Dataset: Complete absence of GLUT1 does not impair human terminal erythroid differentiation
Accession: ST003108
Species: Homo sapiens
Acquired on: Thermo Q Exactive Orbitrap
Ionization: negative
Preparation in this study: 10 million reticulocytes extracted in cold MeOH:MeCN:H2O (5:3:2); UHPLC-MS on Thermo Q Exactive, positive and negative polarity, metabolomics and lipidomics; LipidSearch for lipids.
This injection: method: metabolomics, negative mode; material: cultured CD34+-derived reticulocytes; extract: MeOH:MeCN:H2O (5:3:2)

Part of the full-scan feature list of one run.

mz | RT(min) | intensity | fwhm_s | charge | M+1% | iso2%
178.9020 | 1.06 | 3.5e3 | 42 | - | - | -
214.9390 | 1.06 | 2.8e3 | 27 | - | - | -
262.8779 | 1.06 | 2.6e3 | 15 | - | - | -
408.8544 | 1.06 | 2.4e3 | 10 | - | - | -
125.0230 | 1.06 | 2.1e3 | 13 | - | - | -
209.0038 | 1.06 | 2.1e3 | 6 | - | - | -
137.9949 | 1.06 | 2.0e3 | 5 | - | - | -
238.9005 | 1.06 | 1.9e3 | 15 | - | - | -
296.8171 | 1.06 | 1.5e3 | 8 | - | - | -
581.1402 | 1.06 | 1.4e3 | 3 | - | - | -
192.9106 | 1.06 | 1.4e3 | 5 | - | - | -
234.8719 | 1.07 | 2.5e3 | 8 | - | - | -
163.0390 | 1.07 | 2.3e3 | 9 | - | - | -
147.0268 | 1.07 | 2.0e3 | 5 | - | - | -
302.9476 | 1.07 | 1.9e3 | 7 | - | - | -
246.9212 | 1.07 | 1.5e3 | 3 | - | - | -
74.9916 | 1.08 | 2.8e3 | 12 | - | - | -
398.7918 | 1.08 | 1.7e3 | 4 | - | - | -
200.1729 | 1.08 | 1.5e3 | 3 | - | - | -
118.9255 | 1.08 | 5.4e3 | 21 | - | - | -
188.9021 | 1.08 | 2.4e3 | 8 | - | - | -
400.7842 | 1.09 | 1.7e3 | 5 | - | - | -
242.8726 | 1.09 | 1.6e3 | 4 | - | - | -
230.9470 | 1.09 | 1.5e3 | 3 | - | - | -
159.8928 | 1.10 | 9.5e3 | 51 | - | - | -
132.9221 | 1.10 | 3.6e3 | 21 | - | - | -
165.0740 | 1.10 | 3.1e3 | 14 | - | - | -
96.9747 | 1.10 | 2.5e3 | 41 | - | - | -
139.9742 | 1.10 | 2.0e3 | 13 | - | - | -
91.0280 | 1.10 | 1.9e3 | 6 | - | - | -
96.0076 | 1.10 | 1.7e3 | 3 | - | - | -
196.9046 | 1.10 | 1.4e3 | 4 | - | - | -
232.9443 | 1.10 | 1.4e3 | 4 | - | - | -
132.9451 | 1.11 | 5.6e3 | 6 | - | - | -
129.0179 | 1.11 | 2.5e3 | 7 | - | - | -
242.9795 | 1.11 | 2.5e3 | 29 | - | - | -
147.0440 | 1.11 | 2.3e3 | 4 | - | - | -
224.0319 | 1.11 | 2.3e3 | 4 | - | - | -
198.9616 | 1.11 | 2.1e3 | 20 | - | - | -
123.0073 | 1.11 | 2.0e3 | 3 | - | - | -
208.9393 | 1.11 | 2.0e3 | 4 | - | - | -
115.0023 | 1.11 | 1.5e3 | 8 | - | - | -
144.9980 | 1.12 | 1.7e4 | 19 | - | - | -
132.9805 | 1.12 | 8.8e3 | 9 | - | - | -
192.9570 | 1.12 | 3.7e3 | 23 | - | - | -
201.1125 | 1.12 | 2.1e3 | 12 | - | - | -
159.9380 | 1.12 | 2.0e3 | 14 | - | - | -
432.8157 | 1.12 | 1.7e3 | 5 | - | - | -
126.0547 | 1.12 | 1.6e3 | 3 | - | - | -
111.0437 | 1.12 | 1.4e3 | 4 | - | - | -
236.8871 | 1.13 | 2.9e3 | 34 | - | - | -
82.0282 | 1.13 | 1.8e3 | 3 | - | - | -
188.9385 | 1.13 | 4.6e3 | 18 | - | - | -
91.0286 | 1.13 | 1.9e3 | 3 | - | - | -
156.9539 | 1.13 | 1.5e3 | 5 | - | - | -
214.8657 | 1.13 | 1.5e3 | 5 | - | - | -
134.9717 | 1.14 | 6.0e3 | 3 | - | - | -
730.1787 | 1.14 | 2.2e3 | 13 | - | - | -
817.1582 | 1.14 | 1.7e3 | 6 | - | - | -
206.9108 | 1.14 | 1.6e3 | 7 | - | - | -
127.0387 | 1.15 | 2.8e3 | 17 | - | - | -
212.9861 | 1.15 | 2.3e3 | 5 | - | - | -
640.1290 | 1.16 | 1.7e3 | 3 | - | - | -
164.0706 | 1.17 | 2.9e4 | 14 | - | - | -
307.1123 | 1.17 | 4.2e3 | 6 | - | - | -
445.0846 | 1.17 | 2.1e3 | 5 | - | - | -
114.0546 | 1.17 | 1.8e3 | 10 | - | - | -
218.0058 | 1.17 | 1.8e3 | 10 | - | - | -
126.9037 | 1.17 | 1.5e3 | 10 | - | - | -
141.0180 | 1.18 | 2.2e3 | 5 | - | - | -
156.0655 | 1.18 | 2.2e3 | 30 | - | - | -
276.8226 | 1.18 | 2.1e3 | 8 | - | - | -
191.1069 | 1.18 | 2.0e3 | 9 | - | - | -
302.8644 | 1.18 | 2.0e3 | 15 | - | - | -
581.1404 | 1.18 | 1.9e3 | 4 | - | - | -
282.9152 | 1.18 | 1.9e3 | 10 | - | - | -
186.0633 | 1.18 | 1.8e3 | 4 | - | - | -
199.0968 | 1.18 | 1.8e3 | 5 | - | - | -
227.0920 | 1.18 | 1.6e3 | 4 | - | - | -
141.0698 | 1.18 | 1.6e3 | 5 | - | - | -
224.0320 | 1.18 | 1.4e3 | 5 | - | - | -
671.1001 | 1.19 | 1.6e3 | 8 | - | - | -
118.9649 | 1.19 | 1.1e4 | 14 | - | - | -
74.9918 | 1.19 | 4.1e3 | 3 | - | - | -
104.0338 | 1.19 | 1.4e3 | 4 | - | - | -
655.1593 | 1.20 | 2.3e3 | 19 | - | - | -
803.1060 | 1.20 | 2.2e3 | 13 | - | - | -
747.1373 | 1.20 | 1.9e3 | 6 | - | - | -
117.9272 | 1.21 | 2.7e4 | 10 | - | - | -
78.9173 | 1.21 | 5.8e3 | 7 | - | - | -
80.9153 | 1.21 | 5.4e3 | 9 | - | - | -
130.0496 | 1.21 | 1.6e3 | 5 | - | - | -
144.9735 | 1.21 | 1.4e3 | 3 | - | - | -
101.0593 | 1.22 | 2.6e4 | 7 | - | - | -
68.0126 | 1.22 | 6.1e3 | 17 | - | - | -
305.1973 | 1.22 | 2.7e3 | 31 | - | - | -
171.0653 | 1.22 | 2.1e3 | 27 | - | - | -
463.1135 | 1.22 | 2.1e3 | 11 | - | - | -
147.0440 | 1.22 | 1.9e3 | 3 | - | - | -
668.1428 | 1.22 | 1.8e3 | 4 | - | - | -
216.0172 | 1.22 | 1.7e3 | 8 | - | - | -
92.9998 | 1.22 | 1.6e3 | 10 | - | - | -
507.1212 | 1.23 | 3.3e3 | 15 | - | - | -
177.9850 | 1.23 | 3.0e3 | 9 | - | - | -
91.0283 | 1.23 | 2.4e3 | 11 | - | - | -
96.0076 | 1.23 | 2.2e3 | 30 | - | - | -
200.9687 | 1.23 | 1.7e3 | 7 | - | - | -
250.1446 | 1.23 | 1.6e3 | 9 | - | - | -
320.0623 | 1.23 | 1.6e3 | 7 | - | - | -
235.9734 | 1.23 | 1.6e3 | 3 | - | - | -
684.1727 | 1.23 | 1.5e3 | 8 | - | - | -
108.0440 | 1.23 | 1.4e3 | 5 | - | - | -
118.9253 | 1.24 | 3.7e3 | 7 | - | - | -
641.1264 | 1.24 | 1.8e3 | 4 | - | - | -
156.9536 | 1.24 | 1.7e3 | 5 | - | - | -
248.9601 | 1.24 | 1.4e3 | 5 | - | - | -
161.0115 | 1.25 | 2.0e3 | 2 | - | - | -
164.0343 | 1.25 | 1.8e3 | 3 | - | - | -
318.8641 | 1.25 | 1.5e3 | 4 | - | - | -
84.9891 | 1.25 | 2.5e4 | 2 | - | - | -
237.8708 | 1.25 | 3.6e3 | 36 | - | - | -
729.1780 | 1.25 | 3.0e3 | 36 | - | - | -
234.8719 | 1.25 | 2.5e3 | 8 | - | - | -
148.9485 | 1.25 | 2.3e3 | 7 | - | - | -
180.9572 | 1.25 | 2.1e3 | 10 | - | - | -
449.0434 | 1.25 | 1.9e3 | 10 | - | - | -
134.9422 | 1.25 | 1.9e3 | 5 | - | - | -
192.9105 | 1.25 | 1.9e3 | 20 | - | - | -
278.9028 | 1.25 | 1.6e3 | 6 | - | - | -
125.0958 | 1.25 | 1.5e3 | 4 | - | - | -
370.8777 | 1.25 | 1.5e3 | 4 | - | - | -
172.1414 | 1.25 | 1.4e3 | 6 | - | - | -
107.0236 | 1.25 | 1.4e3 | 4 | - | - | -
155.0006 | 1.26 | 2.7e3 | 32 | - | - | -
683.1723 | 1.26 | 2.4e3 | 33 | - | - | -
132.9451 | 1.27 | 3.7e3 | 5 | - | - | -
92.0239 | 1.27 | 2.6e3 | 26 | - | - | -
445.0847 | 1.27 | 1.6e3 | 5 | - | - | -
161.0346 | 1.28 | 2.2e3 | 19 | - | - | -
216.8532 | 1.28 | 1.6e3 | 5 | - | - | -
174.9461 | 1.28 | 1.6e3 | 4 | - | - | -
222.9147 | 1.29 | 2.1e3 | 10 | - | - | -
276.8228 | 1.30 | 1.4e3 | 7 | - | - | -
134.9718 | 1.31 | 7.9e3 | 28 | - | - | -
186.1127 | 1.31 | 3.1e3 | 5 | - | - | -
82.0283 | 1.31 | 2.3e3 | 15 | - | - | -
208.0609 | 1.31 | 2.3e3 | 3 | - | - | -
84.9891 | 1.31 | 2.9e4 | 4 | - | - | -
116.9711 | 1.31 | 1.7e4 | 26 | - | - | -
114.9326 | 1.31 | 1.3e4 | 6 | - | - | -
118.9649 | 1.31 | 1.3e4 | 10 | - | - | -
86.0232 | 1.31 | 4.4e3 | 42 | - | - | -
96.9760 | 1.31 | 3.0e3 | 17 | - | - | -
261.0255 | 1.31 | 2.3e3 | 11 | - | - | -
141.0180 | 1.31 | 2.1e3 | 15 | - | - | -
164.9621 | 1.31 | 1.9e3 | 8 | - | - | -
140.0340 | 1.31 | 1.7e3 | 4 | - | - | -
180.9651 | 1.32 | 3.3e3 | 26 | - | - | -
280.8994 | 1.32 | 2.1e3 | 9 | - | - | -
173.9971 | 1.32 | 1.8e3 | 8 | - | - | -
804.1070 | 1.32 | 1.7e3 | 6 | - | - | -
178.8873 | 1.33 | 1.4e3 | 9 | - | - | -
162.9302 | 1.34 | 1.7e3 | 8 | - | - | -
141.0697 | 1.34 | 1.4e3 | 7 | - | - | -
84.9891 | 1.35 | 3.3e4 | 6 | - | - | -
74.9922 | 1.35 | 4.9e3 | 13 | - | - | -
93.0330 | 1.35 | 4.5e3 | 9 | - | - | -
118.8983 | 1.35 | 4.1e3 | 6 | - | - | -
137.0343 | 1.35 | 2.6e3 | 9 | - | - | -
130.0496 | 1.35 | 2.3e3 | 11 | - | - | -
198.9702 | 1.35 | 2.0e3 | 8 | - | - | -
236.8700 | 1.35 | 1.7e3 | 13 | - | - | -
196.8683 | 1.35 | 1.7e3 | 14 | - | - | -
195.9050 | 1.36 | 5.2e3 | 27 | - | - | -
98.9704 | 1.36 | 2.0e3 | 13 | - | - | -
244.9631 | 1.36 | 1.7e3 | 5 | - | - | -
227.1649 | 1.36 | 1.6e3 | 6 | - | - | -
111.0437 | 1.36 | 1.5e3 | 9 | - | - | -
91.0285 | 1.36 | 2.0e3 | 7 | - | - | -
278.8814 | 1.36 | 1.5e3 | 3 | - | - | -
640.1285 | 1.37 | 2.0e3 | 18 | - | - | -
213.0551 | 1.37 | 1.9e3 | 14 | - | - | -
153.0909 | 1.37 | 1.7e3 | 17 | - | - | -
133.0129 | 1.37 | 1.4e3 | 7 | - | - | -
159.9811 | 1.37 | 1.4e3 | 4 | - | - | -
137.0231 | 1.38 | 7.3e4 | 13 | 1 | 7 | -
238.8698 | 1.38 | 3.3e3 | 28 | - | - | -
159.9381 | 1.38 | 1.9e3 | 7 | - | - | -
125.0958 | 1.38 | 1.8e3 | 15 | - | - | -
184.9372 | 1.38 | 1.8e3 | 19 | - | - | -
182.9877 | 1.38 | 1.8e3 | 15 | - | - | -
168.9477 | 1.39 | 1.7e3 | 8 | - | - | -
154.9272 | 1.40 | 2.9e3 | 18 | - | - | -
220.9131 | 1.40 | 2.7e3 | 36 | - | - | -
211.0395 | 1.40 | 2.4e3 | 23 | - | - | -
200.9686 | 1.40 | 2.2e3 | 16 | - | - | -
196.9427 | 1.40 | 1.7e3 | 7 | - | - | -
173.9565 | 1.40 | 1.6e3 | 12 | - | - | -
224.0319 | 1.41 | 1.8e3 | 14 | - | - | -
258.9423 | 1.41 | 1.7e3 | 13 | - | - | -
200.1729 | 1.41 | 1.7e3 | 9 | - | - | -
180.9721 | 1.41 | 1.6e3 | 6 | - | - | -
118.9254 | 1.42 | 5.7e3 | 9 | - | - | -
596.1215 | 1.42 | 3.0e3 | 32 | - | - | -
222.9146 | 1.42 | 2.2e3 | 16 | - | - | -
236.8700 | 1.42 | 2.2e3 | 5 | - | - | -
193.9258 | 1.42 | 2.1e3 | 8 | - | - | -
893.1564 | 1.42 | 2.1e3 | 10 | - | - | -
120.8954 | 1.42 | 2.0e3 | 3 | - | - | -
668.1421 | 1.42 | 1.9e3 | 4 | - | - | -
125.0594 | 1.42 | 1.8e3 | 14 | - | - | -
95.9842 | 1.42 | 1.8e3 | 9 | - | - | -
115.0023 | 1.42 | 1.5e3 | 12 | - | - | -
244.8745 | 1.42 | 1.4e3 | 4 | - | - | -
118.9649 | 1.42 | 1.5e4 | 18 | - | - | -
135.8935 | 1.42 | 1.5e4 | 27 | - | - | -
90.9698 | 1.42 | 1.2e4 | 30 | - | - | -
156.9199 | 1.42 | 5.3e3 | 18 | - | - | -
196.9050 | 1.42 | 3.0e3 | 11 | - | - | -
140.9848 | 1.42 | 2.4e3 | 24 | - | - | -
108.0440 | 1.42 | 2.3e3 | 22 | - | - | -
581.1404 | 1.42 | 2.2e3 | 14 | - | - | -
238.8887 | 1.42 | 2.1e3 | 9 | - | - | -
150.9369 | 1.42 | 2.0e3 | 13 | - | - | -
163.0603 | 1.42 | 1.9e3 | 4 | - | - | -
280.8996 | 1.42 | 1.8e3 | 3 | - | - | -
207.9416 | 1.42 | 1.7e3 | 9 | - | - | -
212.8735 | 1.42 | 1.7e3 | 3 | - | - | -
120.9534 | 1.42 | 1.6e3 | 3 | - | - | -
144.0735 | 1.42 | 1.5e3 | 5 | - | - | -
88.0025 | 1.42 | 1.4e3 | 3 | - | - | -
97.0392 | 1.43 | 1.8e3 | 12 | - | - | -
113.0594 | 1.43 | 1.4e3 | 9 | - | - | -
180.9392 | 1.43 | 1.4e3 | 3 | - | - | -
134.9592 | 1.45 | 2.6e3 | 23 | - | - | -
90.0082 | 1.45 | 1.9e3 | 4 | - | - | -
156.9968 | 1.45 | 1.7e3 | 16 | - | - | -
108.9005 | 1.45 | 1.7e3 | 6 | - | - | -
178.8874 | 1.45 | 1.6e3 | 3 | - | - | -
177.9850 | 1.45 | 1.6e3 | 6 | - | - | -
118.0037 | 1.45 | 1.4e3 | 12 | - | - | -
183.1382 | 1.45 | 1.4e3 | 3 | - | - | -
134.0234 | 1.46 | 1.6e3 | 5 | - | - | -
242.8726 | 1.47 | 1.9e3 | 29 | - | - | -
92.9277 | 1.47 | 1.5e3 | 10 | - | - | -
108.9360 | 1.48 | 2.4e3 | 17 | - | - | -
149.0709 | 1.48 | 1.6e3 | 4 | - | - | -
184.9372 | 1.48 | 1.4e3 | 6 | - | - | -
74.9920 | 1.48 | 4.7e3 | 3 | - | - | -
113.0342 | 1.48 | 2.7e3 | 28 | - | - | -
192.0658 | 1.48 | 2.2e3 | 11 | - | - | -
144.0654 | 1.48 | 1.9e3 | 6 | - | - | -
210.9308 | 1.48 | 1.4e3 | 7 | - | - | -
208.0609 | 1.49 | 4.4e3 | 6 | - | - | -
240.9454 | 1.49 | 1.6e3 | 5 | - | - | -
684.1735 | 1.49 | 1.4e3 | 4 | - | - | -
176.9352 | 1.50 | 1.6e3 | 4 | - | - | -
196.9428 | 1.50 | 1.5e3 | 7 | - | - | -
156.9539 | 1.51 | 2.5e3 | 21 | - | - | -
671.0998 | 1.52 | 1.6e3 | 14 | - | - | -
194.9809 | 1.53 | 2.8e3 | 31 | - | - | -
168.9098 | 1.53 | 2.1e3 | 10 | - | - | -
266.9411 | 1.53 | 2.0e3 | 17 | - | - | -
186.0633 | 1.53 | 2.0e3 | 24 | - | - | -
126.0547 | 1.53 | 1.7e3 | 6 | - | - | -
177.8589 | 1.53 | 1.7e3 | 5 | - | - | -
278.8813 | 1.53 | 1.5e3 | 3 | - | - | -
244.9631 | 1.53 | 1.4e3 | 12 | - | - | -
137.8905 | 1.54 | 4.8e3 | 20 | - | - | -
156.9420 | 1.54 | 3.7e3 | 16 | - | - | -
210.9209 | 1.54 | 3.6e3 | 13 | - | - | -
224.9380 | 1.54 | 2.7e3 | 12 | - | - | -
121.9426 | 1.54 | 2.6e3 | 27 | - | - | -
212.9164 | 1.54 | 2.4e3 | 6 | - | - | -
522.0833 | 1.54 | 2.0e3 | 24 | - | - | -
196.9887 | 1.54 | 1.7e3 | 7 | - | - | -
246.8976 | 1.54 | 1.7e3 | 16 | - | - | -
280.9567 | 1.54 | 1.5e3 | 5 | - | - | -
238.9004 | 1.54 | 1.5e3 | 5 | - | - | -
156.9072 | 1.54 | 1.4e3 | 10 | - | - | -
136.8903 | 1.54 | 3.9e4 | 31 | - | - | -
84.9891 | 1.54 | 2.6e4 | 9 | - | - | -
150.8884 | 1.54 | 1.1e4 | 2 | - | - | -
117.0029 | 1.54 | 7.8e3 | 33 | - | - | -
132.8989 | 1.54 | 7.2e3 | 21 | - | - | -
152.8854 | 1.54 | 3.6e3 | 7 | - | - | -
180.8586 | 1.54 | 2.0e3 | 10 | - | - | -
96.9206 | 1.54 | 1.8e3 | 9 | - | - | -
146.0447 | 1.54 | 1.8e3 | 14 | - | - | -
304.9642 | 1.54 | 1.8e3 | 6 | - | - | -
161.9125 | 1.54 | 1.7e3 | 12 | - | - | -
92.9998 | 1.54 | 1.7e3 | 6 | - | - | -
116.0703 | 1.54 | 1.7e3 | 10 | - | - | -
250.1447 | 1.54 | 1.7e3 | 7 | - | - | -
212.9784 | 1.54 | 1.4e3 | 5 | - | - | -
351.2029 | 1.54 | 1.4e3 | 11 | - | - | -
144.9980 | 1.55 | 2.2e4 | 17 | - | - | -
152.9700 | 1.55 | 2.1e3 | 25 | - | - | -
120.8953 | 1.55 | 1.9e3 | 7 | - | - | -
165.0183 | 1.55 | 1.9e3 | 11 | - | - | -
641.1267 | 1.55 | 1.8e3 | 6 | - | - | -
166.9233 | 1.55 | 1.7e3 | 5 | - | - | -
269.2484 | 1.55 | 1.4e3 | 7 | - | - | -
181.0084 | 1.56 | 3.3e3 | 7 | - | - | -
125.0343 | 1.56 | 2.3e3 | 11 | - | - | -
182.9223 | 1.56 | 2.2e3 | 12 | - | - | -
238.9460 | 1.56 | 1.9e3 | 6 | - | - | -
178.9778 | 1.56 | 1.5e3 | 10 | - | - | -
85.0028 | 1.57 | 2.5e3 | 7 | - | - | -
508.1220 | 1.57 | 1.7e3 | 19 | - | - | -
238.0945 | 1.58 | 3.8e3 | 5 | - | - | -
746.1380 | 1.58 | 3.4e3 | 13 | - | - | -
270.9424 | 1.58 | 3.0e3 | 15 | - | - | -
597.0992 | 1.58 | 2.3e3 | 22 | - | - | -
198.9533 | 1.58 | 2.1e3 | 16 | - | - | -
91.0281 | 1.58 | 1.5e3 | 6 | - | - | -
150.0079 | 1.58 | 1.4e3 | 5 | - | - | -
259.0732 | 1.59 | 4.4e3 | 7 | - | - | -
236.9919 | 1.59 | 4.0e3 | 23 | - | - | -
523.0800 | 1.59 | 1.9e3 | 5 | - | - | -
238.9538 | 1.60 | 2.5e3 | 8 | - | - | -
239.0868 | 1.60 | 2.0e3 | 6 | - | - | -
150.9090 | 1.60 | 2.0e3 | 6 | - | - | -
213.0551 | 1.60 | 2.0e3 | 10 | - | - | -
730.1789 | 1.60 | 1.8e3 | 17 | - | - | -
312.8933 | 1.60 | 1.7e3 | 10 | - | - | -
208.0973 | 1.60 | 1.6e3 | 5 | - | - | -
250.8976 | 1.60 | 1.6e3 | 5 | - | - | -
186.9529 | 1.60 | 1.5e3 | 8 | - | - | -
238.8888 | 1.60 | 1.5e3 | 4 | - | - | -
138.8887 | 1.60 | 1.4e3 | 11 | - | - | -
147.0268 | 1.60 | 2.5e3 | 4 | - | - | -
202.9867 | 1.61 | 5.9e4 | 53 | - | - | -
160.9756 | 1.61 | 3.4e4 | 49 | - | - | -
217.0024 | 1.61 | 2.6e4 | 44 | 1 | 8 | -
174.9911 | 1.61 | 1.9e4 | 45 | - | - | -
132.9805 | 1.61 | 1.4e4 | 30 | - | - | -
159.0138 | 1.61 | 1.2e4 | 43 | 1 | 19 | -
639.1278 | 1.61 | 3.4e3 | 14 | - | - | -
146.9957 | 1.61 | 3.3e3 | 40 | - | - | -
284.2676 | 1.61 | 2.4e3 | 31 | - | - | -
180.8586 | 1.61 | 2.2e3 | 5 | - | - | -
224.0319 | 1.61 | 2.0e3 | 8 | - | - | -
200.9685 | 1.61 | 2.0e3 | 4 | - | - | -
171.0265 | 1.61 | 2.0e3 | 8 | - | - | -
184.9491 | 1.61 | 1.9e3 | 6 | - | - | -
152.9439 | 1.61 | 1.8e3 | 11 | - | - | -
206.9796 | 1.61 | 1.8e3 | 5 | - | - | -
224.9300 | 1.61 | 1.7e3 | 8 | - | - | -
221.1210 | 1.61 | 1.7e3 | 7 | - | - | -
266.9411 | 1.61 | 1.6e3 | 3 | - | - | -
295.0500 | 1.61 | 1.5e3 | 5 | - | - | -
234.9808 | 1.61 | 1.5e3 | 9 | - | - | -
192.9640 | 1.62 | 3.7e3 | 19 | - | - | -
462.1168 | 1.62 | 2.8e3 | 24 | - | - | -
172.0223 | 1.62 | 2.3e3 | 38 | - | - | -
212.9862 | 1.62 | 2.2e3 | 10 | - | - | -
141.0180 | 1.62 | 2.1e3 | 10 | - | - | -
228.2046 | 1.62 | 1.7e3 | 13 | - | - | -
180.9390 | 1.62 | 1.7e3 | 5 | - | - | -
156.9971 | 1.62 | 1.5e3 | 5 | - | - | -
125.0230 | 1.62 | 1.5e3 | 4 | - | - | -
123.0074 | 1.63 | 2.6e3 | 31 | - | - | -
655.1594 | 1.63 | 2.3e3 | 14 | - | - | -
242.9793 | 1.63 | 2.3e3 | 4 | - | - | -
224.8946 | 1.63 | 1.9e3 | 6 | - | - | -
159.9809 | 1.63 | 1.6e3 | 5 | - | - | -
102.9872 | 1.64 | 8.4e3 | 26 | - | - | -
176.9490 | 1.64 | 5.7e3 | 23 | - | - | -
106.9270 | 1.64 | 5.2e3 | 10 | - | - | -
596.1011 | 1.64 | 2.9e3 | 21 | - | - | -
72.9915 | 1.64 | 2.6e3 | 5 | - | - | -
108.9224 | 1.64 | 2.5e3 | 9 | - | - | -
817.1579 | 1.64 | 2.1e3 | 14 | - | - | -
162.9388 | 1.64 | 2.1e3 | 6 | - | - | -
803.1060 | 1.64 | 1.8e3 | 14 | - | - | -
235.9733 | 1.65 | 3.8e3 | 15 | - | - | -
135.9196 | 1.65 | 1.6e3 | 11 | - | - | -
91.9196 | 1.65 | 1.5e3 | 9 | - | - | -
112.0026 | 1.65 | 1.4e3 | 3 | - | - | -
118.9310 | 1.65 | 1.7e3 | 3 | - | - | -
190.9752 | 1.65 | 1.6e3 | 6 | - | - | -
201.0248 | 1.66 | 2.6e4 | 16 | 1 | 11 | 14
234.9755 | 1.66 | 1.4e4 | 30 | - | - | -
132.9802 | 1.66 | 8.3e3 | 7 | - | - | -
113.0342 | 1.66 | 3.0e3 | 7 | - | - | -
174.9973 | 1.66 | 1.6e3 | 5 | - | - | -
187.0090 | 1.67 | 5.5e4 | 44 | - | - | -
146.9600 | 1.67 | 4.1e4 | 49 | - | - | -
144.9980 | 1.67 | 2.5e4 | 12 | - | - | -
220.9596 | 1.67 | 9.6e3 | 22 | - | - | -
189.0066 | 1.67 | 9.0e3 | 20 | - | - | -
148.9176 | 1.67 | 6.3e3 | 15 | - | - | -
168.9984 | 1.67 | 4.7e3 | 4 | - | - | -
118.9264 | 1.67 | 4.6e3 | 2 | - | - | -
68.9942 | 1.67 | 4.5e3 | 7 | - | - | -
144.0654 | 1.67 | 3.6e3 | 3 | - | - | -
178.9481 | 1.67 | 2.6e3 | 13 | - | - | -
463.1141 | 1.67 | 2.4e3 | 4 | - | - | -
161.9125 | 1.67 | 2.1e3 | 5 | - | - | -
